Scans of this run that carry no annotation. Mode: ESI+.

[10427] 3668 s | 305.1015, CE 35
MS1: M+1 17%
s [30-100%]: 203.0219

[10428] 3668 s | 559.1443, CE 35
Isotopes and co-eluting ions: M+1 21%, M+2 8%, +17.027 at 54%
s [30-100%]: 515.4539 523.2978 540.4737 541.2811 | m [10-30%]: 295.2671 339.0463 378.2288 397.4547 412.4562 467.3779 471.8197 484.3907 513.3622 514.4302 550.0178 | w [0-10%]: 293.1529 329.1504 358.3103 366.1936 386.2220 411.0893 424.6905 429.2573 431.2811 432.4627 469.2959 471.0870 473.3238 477.4752 488.3472 501.5306 508.3663 516.2145 517.1668 531.8069 538.7984

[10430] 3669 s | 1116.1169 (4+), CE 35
s [30-100%]: 1526.4580 | m [10-30%]: 648.4880 705.0208 998.6517 1097.5292 1371.6975 1408.9796 1429.9177 | w [0-10%]: 547.4343 590.8246 591.9615 628.6725 705.9965 738.3299 769.3868 860.9772 910.6039 935.8751 941.6622 945.2051 951.6565 963.8101 965.8832 996.9991 1018.1667 1069.7172 1071.6803 1072.8619 1085.3818 1234.5876 1278.3851 1527.3436 1528.7975 1550.5131 1582.9601

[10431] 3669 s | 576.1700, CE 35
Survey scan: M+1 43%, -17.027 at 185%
s [30-100%]: 395.0231 557.3139 558.3909 | m [10-30%]: 275.2905 349.2195 531.1801 539.8831 543.7968 547.4545 560.5358 567.3870 | w [0-10%]: 229.2456 243.0880 293.2916 313.2638 327.0431 330.4001 358.8378 389.2593 399.1453 402.1601 413.2324 421.1472 425.8378 428.0200 441.9419 487.2535 495.8365 502.1321 515.3261 518.0218 532.0258 534.6013 540.7453 541.3799 549.3670

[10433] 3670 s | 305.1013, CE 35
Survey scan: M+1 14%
s [30-100%]: 203.0053

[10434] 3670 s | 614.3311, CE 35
s [30-100%]: 556.3670 | m [10-30%]: 595.4174 596.2880 597.3768 | w [0-10%]: 450.3291 467.4669 554.6334 567.3251 569.4556 570.5349 578.2629 581.4033 582.1920 586.4721 591.9306

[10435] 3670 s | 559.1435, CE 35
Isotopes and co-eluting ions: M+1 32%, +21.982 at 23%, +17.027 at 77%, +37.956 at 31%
s [30-100%]: 541.4228 | m [10-30%]: 405.2344 480.1376 498.5701 499.4758 523.3220 528.2650 540.2618 543.9131 549.6351 | w [0-10%]: 238.1803 253.1325 265.1470 278.8762 343.3071 349.3679 367.4211 377.3025 378.9036 407.3665 417.6680 422.4683 437.1378 438.1325 445.3406 457.3033 468.1232 512.8752 513.9070 515.2017 515.9836 517.2498 526.3334 526.9567 532.9963 533.9343

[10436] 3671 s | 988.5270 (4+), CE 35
s [30-100%]: 904.9103 909.0321 970.3110 1067.1305 1067.7413 1116.9926 1202.0026 1238.5396 | m [10-30%]: 802.8075 859.5762 900.2695 937.7966 944.6270 1069.7983 1117.7661 1173.3828 1202.8792 1220.6350 1239.6729 1356.6066 | w [0-10%]: 725.8851 774.2008 792.1345 810.4719 826.6631 884.5475 905.7527 907.5632 926.5393 952.2207 957.5679 1070.7988 1103.8997 1122.1350 1140.5388 1252.0251

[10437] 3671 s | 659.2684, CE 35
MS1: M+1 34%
s [30-100%]: 627.2642 641.2920 | m [10-30%]: 506.2648 536.2702 599.3679 609.3691 631.3152 640.5299 | w [0-10%]: 213.8668 265.9363 281.1164 284.1874 369.1840 385.1890 387.3318 403.3575 476.2312 494.2000 505.3365 515.0062 520.3877 525.2056 566.1983 569.1810 582.3077 583.4261 591.1779 597.5278 601.4919 610.5722 615.2372 623.1938 628.5128 629.8481 642.0142 643.8782

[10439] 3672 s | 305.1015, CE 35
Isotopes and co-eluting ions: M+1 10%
s [30-100%]: 203.0067

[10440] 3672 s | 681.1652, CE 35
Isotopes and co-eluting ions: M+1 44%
s [30-100%]: 301.1968 549.2570 | m [10-30%]: 286.0920 | w [0-10%]: 258.0099 462.9848 505.1317 595.1389 649.3520 662.3769 663.2442

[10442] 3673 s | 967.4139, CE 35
s [30-100%]: 548.8916 869.0975 905.4630 948.5488 949.4898 | m [10-30%]: 473.3168 551.1406 577.6027 643.5145 676.7664 711.2968 716.2542 748.2580 769.3148 789.9460 803.3503 829.4807 837.6154 880.8552 887.2227 888.3224 909.6487 913.8073 923.8514 947.0477 | w [0-10%]: 413.2744 419.7392 513.1395 671.5646 699.4760 700.1956 706.3838 745.2451 773.6663 801.6506 910.9216

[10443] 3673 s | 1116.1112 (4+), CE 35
s [30-100%]: 704.9584 1526.7850 1527.5485 | m [10-30%]: 592.1307 648.5881 696.8954 859.6910 936.5406 1018.1372 1372.0343 1583.8923 | w [0-10%]: 504.4777 539.4028 612.5623 682.6394 705.6557 779.5843 900.4602 937.1936 979.7565 980.5731 981.6130 1024.9539 1053.5381 1076.4626 1094.4329 1101.5688 1169.6505 1195.8229 1234.7981 1291.4543 1359.2521 1372.8715 1410.2356 1421.6166 1478.9907

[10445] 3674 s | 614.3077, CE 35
s [30-100%]: 556.3936 597.2883 | m [10-30%]: 596.3283 | w [0-10%]: 497.2578 541.2364 555.7152 569.6160 595.2941

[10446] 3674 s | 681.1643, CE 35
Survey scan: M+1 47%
s [30-100%]: 301.1133 549.2391 | w [0-10%]: 258.1524 286.1787 433.3534 463.1106 505.1286 595.1028 636.9948 648.5756 649.4540 662.4754 663.3178

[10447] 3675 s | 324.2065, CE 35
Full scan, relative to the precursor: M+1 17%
s [30-100%]: 268.1300 | w [0-10%]: 212.0894

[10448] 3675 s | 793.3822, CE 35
s [30-100%]: 341.3593 349.0157 415.2440 433.3834 451.4208 469.2630 636.6440 775.3069 | m [10-30%]: 225.0686 257.1584 271.0005 293.1823 305.3184 307.3227 337.1074 359.2986 397.2394 467.3099 543.3646 545.2960 600.5891 612.2573 613.3397 622.3123 624.4568 640.5444 651.3727 672.6998 711.2469 733.5709 739.0272 743.7819 744.7863 757.5865 774.4460 | w [0-10%]: 323.1160

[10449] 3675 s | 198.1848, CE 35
s [30-100%]: 68.9593 81.0676 83.0118 92.9962 94.9690 96.9728 107.0725 114.1178 121.0853 180.1061 | m [10-30%]: 66.9804 71.0924 72.0372 78.9849 85.0350 86.0687 99.9451 109.0629 110.9901 124.0530 125.0743 128.1251 135.0354 137.8552 139.0052 157.0573 163.1821 | w [0-10%]: 83.9885 97.9838 110.0439 123.1297 126.1134 142.0776 151.8783 169.9837 180.9345

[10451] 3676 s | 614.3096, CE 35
s [30-100%]: 556.3569 | m [10-30%]: 596.3702 597.3032 | w [0-10%]: 569.5234 578.2425 595.4349

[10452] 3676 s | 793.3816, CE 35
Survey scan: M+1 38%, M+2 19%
s [30-100%]: 307.2068 323.2074 325.2960 397.4810 415.3421 433.3344 451.3990 469.3502 613.3322 662.7123 710.8078 775.3276 | m [10-30%]: 233.1138 249.1770 284.9683 361.0502 391.3645 392.4077 406.8847 507.1561 519.3584 577.6771 600.1207 638.6048 659.3897 691.2166 714.6051 731.2208 733.0688 748.8073 749.7714 761.2320 776.1751 | w [0-10%]: 361.6533 527.4093 739.3163

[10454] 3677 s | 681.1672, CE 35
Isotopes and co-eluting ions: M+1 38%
s [30-100%]: 301.0876 549.2104 | w [0-10%]: 258.1995 286.1241 343.3046 433.1695 463.2428 505.1893 595.1519 649.4160 662.6675 663.4611

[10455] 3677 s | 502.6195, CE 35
s [30-100%]: 339.1624 484.1622 485.3174 494.5244 | m [10-30%]: 253.2215 307.2060 326.2319 348.7825 350.4343 355.1683 380.8993 410.2166 419.7361 427.2669 443.4507 444.1963 449.1283 459.4263 466.1374 470.2826 473.5349 474.4359 481.8389 493.3148 | w [0-10%]: 158.8809 257.0648 258.1706 301.3523 347.3104 416.9888 454.2491 461.9599 466.9787 472.0670 480.4765 488.4645

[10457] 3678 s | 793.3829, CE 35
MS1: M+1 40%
s [30-100%]: 307.1539 391.3930 415.2937 433.4390 451.3721 469.2289 | m [10-30%]: 235.1404 263.1292 275.1704 299.3226 323.1599 341.3805 361.4215 373.4414 377.0524 379.4594 403.4432 485.8524 529.4102 539.2649 611.0056 613.2604 631.2346 757.4683 761.3029 775.3694 | w [0-10%]: 231.1563 271.2437 317.3189 321.2123 345.3654 367.4352 506.2063 674.9094 734.8867 748.8789

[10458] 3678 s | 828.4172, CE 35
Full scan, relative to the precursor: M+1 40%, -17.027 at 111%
s [30-100%]: 615.3515 616.4921 800.5150 810.3188 | m [10-30%]: 268.9718 347.3502 514.4769 651.5035 681.3339 701.8622 731.4538 771.6127 793.3031 795.2374 | w [0-10%]: 271.0218 278.7795 287.0105 307.2024 369.3026 409.2181 454.4724 494.4203 517.5411 604.3956 676.3418 691.3325 694.6956 711.7137 724.3725 737.0212 746.4580 765.2374 790.1620 791.3735 797.5298 812.0223

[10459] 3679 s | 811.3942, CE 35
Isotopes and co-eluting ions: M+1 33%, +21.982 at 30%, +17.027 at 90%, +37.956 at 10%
s [30-100%]: 667.1298 720.1529 793.2733 | m [10-30%]: 258.0764 271.1307 443.4613 485.5587 535.3582 600.7344 649.4720 679.3187 743.6618 748.7188 778.2923 778.9835 786.6214 | w [0-10%]: 301.0933 326.1432 462.9469 527.1430 549.4330 553.4153 609.0671 622.3629 631.5656 635.3281 640.5029 696.8609 707.8129 721.1252 751.9232 767.2424 769.6306 770.4998 779.8438 793.9084

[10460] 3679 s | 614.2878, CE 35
s [30-100%]: 556.3148 596.3180 | m [10-30%]: 578.3442 597.3802 | w [0-10%]: 497.4695 568.6371 569.4493 570.4890 595.3889

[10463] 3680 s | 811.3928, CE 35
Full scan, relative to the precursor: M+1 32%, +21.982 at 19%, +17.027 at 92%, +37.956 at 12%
s [30-100%]: 661.2653 666.5627 767.5443 792.5425 793.5992 | m [10-30%]: 399.3259 407.8577 477.4077 496.1270 563.5093 592.3193 595.5200 601.4836 605.2738 635.5828 644.8362 645.6584 673.9623 677.6404 685.3895 693.3552 715.8749 719.9288 729.0867 739.7798 753.0239 775.7223 779.3102 802.7004 | w [0-10%]: 431.3671 466.9064 578.0693 581.3937 619.2792 646.5699 735.4360

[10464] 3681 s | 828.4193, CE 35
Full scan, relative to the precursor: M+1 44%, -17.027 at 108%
s [30-100%]: 265.2767 584.7623 611.2948 615.4631 616.5372 620.3646 666.3906 696.4419 796.2994 809.9022 | m [10-30%]: 250.2505 287.0797 345.2595 451.4698 454.0454 483.5540 544.0317 549.6013 623.5622 642.2973 647.5055 649.7187 665.5278 672.9574 688.7001 694.5838 750.5552 767.5757 781.6329 793.5285 801.6612 810.6037 813.4577 817.6789 | w [0-10%]: 384.3847 737.8600

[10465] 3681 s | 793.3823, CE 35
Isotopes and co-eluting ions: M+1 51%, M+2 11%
s [30-100%]: 275.1915 307.3406 326.2783 341.1404 342.2534 349.3823 350.2408 359.3485 415.3360 425.4183 433.3205 434.4717 451.3528 452.3351 469.3735 470.3259 704.3954 743.9141 775.6376 776.4068 | m [10-30%]: 276.1243 303.9910 305.2583 323.2655 360.8126 361.4456 362.4139 365.3094 374.3798 387.2446 391.1547 416.2123 613.3505 630.4521 660.0411 664.9808

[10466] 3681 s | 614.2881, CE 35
s [30-100%]: 556.3953 596.3129 597.3715 | m [10-30%]: 578.3193 595.5106 | w [0-10%]: 342.9507 369.1494 433.1259 476.2895 497.3613 546.9783 553.1142 567.9505 569.3635 577.3259 582.4883 586.3595 588.2201 591.3547

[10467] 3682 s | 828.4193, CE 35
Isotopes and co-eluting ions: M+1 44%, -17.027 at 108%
s [30-100%]: 301.2047 449.2086 785.1071 797.3193 811.4818 | m [10-30%]: 312.1863 313.1119 314.3625 412.1279 455.1878 516.5967 541.4012 551.3049 562.8968 615.6657 616.4843 617.6583 618.4773 623.3461 629.1151 634.5185 665.0505 715.2542 762.9421 769.6500 774.9103 783.6069 794.5366 801.7531 804.2070 812.2567 820.1175 | w [0-10%]: 271.1120 483.1263 695.3343 803.1860

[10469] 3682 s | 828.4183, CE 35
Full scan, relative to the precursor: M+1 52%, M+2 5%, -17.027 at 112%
s [30-100%]: 336.4188 503.3834 542.2310 615.2714 631.4431 645.1882 664.5109 718.2709 742.3927 784.4926 791.9744 792.6358 793.2642 795.8790 809.3565 810.5032 | m [10-30%]: 323.1469 335.3114 453.3569 455.1646 483.5163 535.4225 558.5446 634.6410 656.6425 659.5385 662.4084 665.5854 666.5345 671.4499 706.3317 708.1886 759.0795 767.6288 774.6188 811.5336

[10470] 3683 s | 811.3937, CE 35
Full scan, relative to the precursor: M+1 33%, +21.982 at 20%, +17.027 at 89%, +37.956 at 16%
s [30-100%]: 516.7799 567.4128 586.9537 625.6595 656.1611 658.8748 741.3402 752.5007 765.7722 767.7186 792.4721 793.1812 | m [10-30%]: 287.2499 291.2994 411.3082 446.3134 541.4980 564.4075 595.2964 597.3369 613.3367 617.9998 627.1225 641.2813 661.2166 674.9307 677.4924 681.9337 693.4384 707.7669 709.4146 711.4724 739.5623 749.5546 779.5851 781.1994

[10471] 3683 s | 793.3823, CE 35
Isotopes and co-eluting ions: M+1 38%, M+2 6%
s [30-100%]: 415.4163 434.4153 451.2675 452.2757 469.3373 775.4984 776.2597 | m [10-30%]: 239.2357 271.1357 289.2083 293.2554 307.2560 310.3455 325.2363 341.4041 349.3157 391.2076 392.3201 416.2950 433.3206 470.4017 473.6701 614.5961 630.2759 631.3826 632.6183 703.6541 740.4644 | w [0-10%]: 259.1887 287.2488 296.0525 299.1571 521.1882 582.2934 585.2587 675.2795

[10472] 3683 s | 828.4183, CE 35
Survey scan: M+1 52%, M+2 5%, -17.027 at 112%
s [30-100%]: 449.1388 519.2050 740.6813 793.3134 811.0272 | m [10-30%]: 291.2068 307.2713 361.3123 522.3316 537.1963 549.6429 562.6998 580.6339 581.7236 615.7454 616.6227 626.8014 643.6738 648.9836 653.0577 682.6190 687.4131 695.3234 697.5684 706.4471 716.4247 762.7147 768.4604 784.6636 794.1332 797.5641 802.3873 812.0920 812.8111 820.0645 | w [0-10%]: 309.2313

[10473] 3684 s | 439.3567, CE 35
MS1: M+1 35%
s [30-100%]: 191.1477 203.1088 393.4631 | m [10-30%]: 201.0863 217.2406 245.1807 247.1183 249.1621 421.2824 | w [0-10%]: 133.0327 135.1145 175.0357 177.0545 187.1439 193.1555 205.1772 215.2140 231.2472 257.1947 261.2626 275.2063 287.2009 289.1394 301.2918 309.1738 329.2484 341.3106 343.1142 369.3828 380.1218 383.2371 397.2979 398.1523 403.1136 411.3057 422.2113

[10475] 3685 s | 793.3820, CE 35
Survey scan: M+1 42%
s [30-100%]: 307.3178 308.3573 378.3288 415.3129 416.4667 434.2028 451.4039 452.4455 469.4537 775.8771 776.5250 | m [10-30%]: 257.1782 275.2415 287.2894 289.1737 305.3502 306.0310 323.9836 341.2141 342.3075 349.2528 359.3890 360.3099 374.3604 392.3981 470.4318 506.8152 577.3282 614.1131 630.6154 657.5793 680.2811 734.3171 750.2790 758.3920 764.3044

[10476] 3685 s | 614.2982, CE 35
s [30-100%]: 556.2768 596.3460 | m [10-30%]: 578.4117 595.4800 597.3581 | w [0-10%]: 321.3647 425.4481 431.6597 451.3318 477.5449 479.1769 532.4125 540.2079 542.4286 552.4219 563.7122 569.3954 570.2339 577.4943 580.4011

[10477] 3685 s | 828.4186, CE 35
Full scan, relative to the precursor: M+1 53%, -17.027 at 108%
s [30-100%]: 697.0029 703.5503 743.6091 810.7349 811.4340 | m [10-30%]: 281.2356 352.3704 449.2234 513.3569 537.1094 563.3021 581.4438 597.8196 617.3297 647.0771 687.3828 714.8467 728.0831 753.8785 781.4927 785.7319 793.3913 799.3311 | w [0-10%]: 270.8199 519.1580 533.5085 543.1533 562.5929 621.0248 662.6819 699.5172 713.7734 775.3156 797.4735 801.6824 813.8218

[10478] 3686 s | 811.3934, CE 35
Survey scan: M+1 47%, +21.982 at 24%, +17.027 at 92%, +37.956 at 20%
s [30-100%]: 528.6409 776.5742 785.0090 793.8304 794.6238 | m [10-30%]: 235.1081 305.2281 448.4962 556.1949 564.2868 568.6763 616.4396 630.0933 660.1994 713.4089 714.0911 729.8680 735.3062 749.6202 762.8105 771.2267 777.2130 780.4568 795.4888 | w [0-10%]: 271.1174 465.2588 519.4444 554.1414 579.2301 649.4702 678.2914 728.3926 748.4280 755.8742 767.6055 768.5307

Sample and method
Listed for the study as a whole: Petroselinum crispum, blank sample
Instrument: LTQ-FT (Thermo Fisher Scientific)
Run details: treatment: cultivation shelf grown; organism: Petroselinum crispum; cultivar: Paramount
Study: LC-MS analysis of parsley
